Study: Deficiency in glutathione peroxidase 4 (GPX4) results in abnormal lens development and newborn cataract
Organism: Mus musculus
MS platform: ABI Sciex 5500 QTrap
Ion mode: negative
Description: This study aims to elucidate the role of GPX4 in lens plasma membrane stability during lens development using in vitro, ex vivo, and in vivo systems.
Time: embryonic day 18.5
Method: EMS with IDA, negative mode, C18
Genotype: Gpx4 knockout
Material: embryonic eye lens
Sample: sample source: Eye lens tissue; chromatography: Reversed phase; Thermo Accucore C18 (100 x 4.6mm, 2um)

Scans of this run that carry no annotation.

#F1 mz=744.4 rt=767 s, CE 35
m_z <- c(255.0, 280.7, 281.3, 282.5, 479.8, 744.2)
ab <- c(0.12, 1.00, 0.23, 0.66, 0.39, 0.67)

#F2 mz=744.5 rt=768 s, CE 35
m_z <- c(280.6, 282.1, 282.6)
ab <- c(1.00, 0.03, 0.73)

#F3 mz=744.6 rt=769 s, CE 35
m_z <- c(254.7, 280.5, 282.4, 308.9)
ab <- c(0.28, 1.00, 0.24, 0.16)

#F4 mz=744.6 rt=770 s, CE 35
m_z <- c(254.6, 280.7, 281.5, 282.8, 284.0, 308.7, 459.5, 479.7, 744.2)
ab <- c(0.15, 1.00, 0.02, 0.56, 0.03, 0.06, 0.04, 0.23, 0.32)

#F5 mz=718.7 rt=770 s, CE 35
m_z <- c(254.5, 282.4, 370.3, 476.3, 479.9, 510.4, 718.4)
ab <- c(1.00, 0.04, 0.07, 0.14, 0.65, 0.04, 0.33)

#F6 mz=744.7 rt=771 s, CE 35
m_z <- c(254.8, 280.5, 281.1, 282.6, 308.6, 419.6, 438.1, 450.3, 456.6, 483.1)
ab <- c(0.19, 1.00, 0.09, 0.61, 0.05, 0.02, 0.09, 0.10, 0.02, 0.03)

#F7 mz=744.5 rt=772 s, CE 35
m_z <- c(254.6, 255.3, 280.7, 281.5, 282.0, 282.5, 461.8, 479.7, 744.2)
ab <- c(0.18, 0.07, 1.00, 0.05, 0.04, 0.15, 0.02, 0.21, 0.10)

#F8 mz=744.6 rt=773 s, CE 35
m_z <- c(254.6, 280.6, 281.6, 282.8, 344.5)
ab <- c(0.25, 1.00, 0.12, 0.60, 0.03)

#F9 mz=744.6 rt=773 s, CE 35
m_z <- c(254.4, 255.2, 280.6, 282.5, 461.7, 477.6, 479.8, 505.8)
ab <- c(0.12, 0.05, 1.00, 0.30, 0.03, 0.04, 0.24, 0.04)

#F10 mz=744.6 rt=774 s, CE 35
m_z <- c(254.6, 280.6, 281.5, 282.7, 284.0, 308.7, 479.8, 505.7, 744.3)
ab <- c(0.11, 1.00, 0.02, 0.17, 0.13, 0.02, 0.18, 0.02, 0.13)

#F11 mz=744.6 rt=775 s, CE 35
m_z <- c(254.5, 280.6, 281.0, 282.7)
ab <- c(0.35, 1.00, 0.08, 0.32)

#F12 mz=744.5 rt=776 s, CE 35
m_z <- c(254.6, 262.4, 280.7, 282.6, 416.3)
ab <- c(0.45, 0.03, 1.00, 0.48, 0.05)

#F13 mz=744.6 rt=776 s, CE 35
m_z <- c(254.6, 280.6, 281.4, 282.7, 468.4)
ab <- c(0.19, 1.00, 0.03, 0.65, 0.08)

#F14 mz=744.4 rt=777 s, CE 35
m_z <- c(195.1, 254.7, 280.6, 282.5)
ab <- c(0.04, 0.58, 1.00, 0.45)

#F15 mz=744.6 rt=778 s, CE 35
m_z <- c(254.4, 280.7, 282.6, 413.5, 436.5)
ab <- c(0.19, 1.00, 0.19, 0.04, 0.03)

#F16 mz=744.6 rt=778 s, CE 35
m_z <- c(153.2, 254.5, 280.7, 281.8, 282.6, 308.8, 330.5)
ab <- c(0.07, 0.44, 1.00, 0.17, 0.44, 0.05, 0.07)

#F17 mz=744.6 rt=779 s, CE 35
m_z <- c(254.5, 255.3, 279.8, 280.6, 282.5, 283.4, 308.9, 479.8, 744.2)
ab <- c(0.19, 0.16, 0.04, 1.00, 0.41, 0.04, 0.03, 0.25, 0.35)

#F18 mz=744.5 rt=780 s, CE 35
m_z <- c(254.5, 280.6, 282.7)
ab <- c(0.14, 1.00, 0.53)

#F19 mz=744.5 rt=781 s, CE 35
m_z <- c(254.4, 254.9, 280.7, 282.7)
ab <- c(0.26, 0.16, 1.00, 0.38)

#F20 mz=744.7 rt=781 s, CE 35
m_z <- c(254.9, 280.6, 282.6, 426.5)
ab <- c(0.04, 1.00, 0.47, 0.03)

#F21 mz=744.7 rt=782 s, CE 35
m_z <- c(254.5, 280.5, 281.8, 282.7, 308.7, 479.8, 505.7, 744.3)
ab <- c(0.65, 1.00, 0.08, 0.45, 0.04, 0.48, 0.08, 0.45)

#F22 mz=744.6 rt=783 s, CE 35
m_z <- c(254.6, 280.6, 281.5, 282.8, 318.6, 629.5)
ab <- c(0.36, 1.00, 0.03, 0.70, 0.05, 0.03)

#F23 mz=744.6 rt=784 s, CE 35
m_z <- c(254.6, 280.6, 281.3, 282.5, 479.7)
ab <- c(0.43, 1.00, 0.02, 0.19, 0.23)

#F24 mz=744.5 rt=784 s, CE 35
m_z <- c(254.6, 280.6, 281.7, 282.8, 308.5, 461.8, 479.7, 480.0, 505.7, 744.3)
ab <- c(0.61, 1.00, 0.04, 0.22, 0.13, 0.03, 0.08, 0.30, 0.11, 0.48)

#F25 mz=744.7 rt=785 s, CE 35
m_z <- c(254.4, 255.3, 280.5, 281.7, 282.8, 396.4, 425.7)
ab <- c(0.39, 0.08, 1.00, 0.08, 0.25, 0.03, 0.02)

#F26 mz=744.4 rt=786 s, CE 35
m_z <- c(254.6, 280.6, 281.6, 282.6, 308.5, 348.5, 477.9, 479.8, 505.6, 744.2)
ab <- c(0.29, 1.00, 0.06, 0.26, 0.07, 0.06, 0.03, 0.29, 0.06, 0.30)

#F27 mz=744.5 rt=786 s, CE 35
m_z <- c(254.6, 280.6, 281.6, 282.7, 310.7, 461.9, 479.7, 744.3)
ab <- c(0.33, 1.00, 0.03, 0.15, 0.10, 0.04, 0.14, 0.19)

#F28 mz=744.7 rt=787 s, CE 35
m_z <- c(139.4, 254.5, 255.8, 280.5, 281.8, 282.6, 283.6, 308.6, 418.6, 479.9, 744.7)
ab <- c(0.03, 0.33, 0.07, 1.00, 0.11, 0.29, 0.02, 0.08, 0.03, 0.35, 0.03)

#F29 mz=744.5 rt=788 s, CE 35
m_z <- c(254.7, 280.6, 282.6, 282.9)
ab <- c(0.59, 1.00, 0.04, 0.14)

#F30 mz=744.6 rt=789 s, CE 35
m_z <- c(254.5, 280.5, 281.8, 282.6)
ab <- c(0.13, 1.00, 0.05, 0.04)
